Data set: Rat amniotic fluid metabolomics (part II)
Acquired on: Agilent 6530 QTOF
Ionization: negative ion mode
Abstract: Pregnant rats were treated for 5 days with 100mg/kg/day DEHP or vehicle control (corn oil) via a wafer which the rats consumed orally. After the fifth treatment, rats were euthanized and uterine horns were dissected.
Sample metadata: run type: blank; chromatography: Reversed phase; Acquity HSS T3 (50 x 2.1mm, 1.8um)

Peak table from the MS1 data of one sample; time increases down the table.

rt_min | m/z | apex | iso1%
22.42 | 792.574 | 4.4e3 | 44
22.42 | 912.633 | 2.7e3 | 62
22.42 | 459.311 | 1.6e3 | -
22.42 | 987.684 | 1.5e3 | -
22.43 | 559.332 | 7.5e3 | -
22.43 | 356.130 | 7.3e3 | -
22.43 | 339.216 | 6.7e3 | -
22.43 | 354.150 | 5.1e3 | -
22.43 | 375.134 | 5.0e3 | 24
22.43 | 307.202 | 1.7e3 | -
22.43 | 878.510 | 1.6e3 | -
22.43 | 640.354 | 1.6e3 | -
22.43 | 315.198 | 1.5e3 | -
22.43 | 503.336 | 1.5e3 | -
22.43 | 573.491 | 9.7e3 | 44
22.43 | 739.540 | 6.8e3 | 52
22.43 | 582.359 | 6.5e3 | 56
22.43 | 400.159 | 4.0e3 | -
22.43 | 816.540 | 3.5e3 | 52
22.43 | 342.151 | 3.2e3 | 36
22.43 | 344.280 | 2.6e3 | -
22.43 | 988.715 | 2.4e3 | 53
22.43 | 334.252 | 2.2e3 | -
22.44 | 346.101 | 1.0e4 | -
22.44 | 559.475 | 9.1e3 | 36
22.44 | 635.374 | 9.0e3 | 39
22.44 | 514.309 | 7.5e3 | -
22.44 | 706.540 | 4.5e3 | 44
22.44 | 285.162 | 4.2e3 | -
22.44 | 348.101 | 3.7e3 | -
22.44 | 607.350 | 3.6e3 | -
22.44 | 610.289 | 3.4e3 | -
22.44 | 347.113 | 2.8e3 | -
22.44 | 313.170 | 2.6e3 | -
22.44 | 579.397 | 2.5e3 | -
22.44 | 608.338 | 2.4e3 | 45
22.44 | 337.208 | 2.3e3 | -
22.44 | 372.126 | 2.2e3 | -
22.44 | 789.550 | 2.0e3 | -
22.44 | 110.976 | 1.8e3 | -
22.44 | 721.566 | 1.7e3 | -
22.44 | 287.160 | 1.7e3 | -
22.44 | 722.548 | 1.6e3 | -
22.44 | 963.703 | 1.4e3 | -
22.45 | 957.637 | 3.3e3 | 64
22.45 | 516.310 | 2.8e3 | -
22.45 | 515.319 | 2.3e3 | -
22.45 | 365.106 | 2.2e3 | -
22.45 | 187.099 | 2.1e3 | -
22.45 | 101.024 | 2.1e3 | -
22.45 | 239.202 | 2.0e3 | -
22.45 | 367.103 | 1.6e3 | -
22.45 | 915.625 | 1.4e3 | -
22.46 | 399.275 | 7.2e3 | 30
22.46 | 736.550 | 3.2e3 | 51
22.46 | 413.322 | 3.0e3 | -
22.46 | 486.385 | 2.9e3 | -
22.46 | 606.333 | 2.5e3 | -
22.47 | 449.327 | 6.7e3 | 31
22.47 | 622.335 | 6.4e3 | 33
22.47 | 640.290 | 5.4e3 | -
22.47 | 626.281 | 4.0e3 | -
22.47 | 341.268 | 3.0e3 | -
22.47 | 945.642 | 2.3e3 | -
22.47 | 974.695 | 1.5e3 | -
22.47 | 471.338 | 1.5e3 | -
22.47 | 427.276 | 1.5e3 | -
22.48 | 551.396 | 3.2e3 | -
22.48 | 822.565 | 2.5e3 | -
22.48 | 900.632 | 2.1e3 | 59
22.48 | 430.146 | 1.7e3 | -
22.48 | 786.565 | 6.4e3 | 53
22.48 | 810.564 | 5.1e3 | -
22.48 | 359.176 | 3.1e3 | -
22.48 | 633.490 | 3.0e3 | -
22.48 | 798.560 | 2.8e3 | 62
22.48 | 519.375 | 2.5e3 | -
22.48 | 913.602 | 2.2e3 | -
22.48 | 355.291 | 1.5e3 | -
22.49 | 134.894 | 7.1e3 | -
22.49 | 401.143 | 6.8e3 | 43
22.49 | 601.422 | 6.2e3 | 38
22.49 | 662.362 | 6.0e3 | -
22.49 | 663.380 | 4.7e3 | -
22.49 | 413.262 | 4.6e3 | -
22.49 | 132.941 | 4.3e3 | -
22.49 | 782.569 | 4.1e3 | -
22.49 | 420.118 | 3.6e3 | -
22.49 | 431.168 | 3.1e3 | -
22.49 | 654.359 | 2.5e3 | -
22.49 | 338.197 | 2.5e3 | -
22.49 | 634.493 | 2.0e3 | -
22.49 | 464.155 | 2.0e3 | -
22.49 | 681.364 | 1.9e3 | -
22.49 | 706.407 | 1.8e3 | -
22.49 | 915.594 | 1.7e3 | -
22.49 | 848.582 | 1.5e3 | -
22.50 | 516.323 | 1.0e4 | -
22.50 | 639.383 | 9.5e3 | 44
22.50 | 577.423 | 8.6e3 | 41
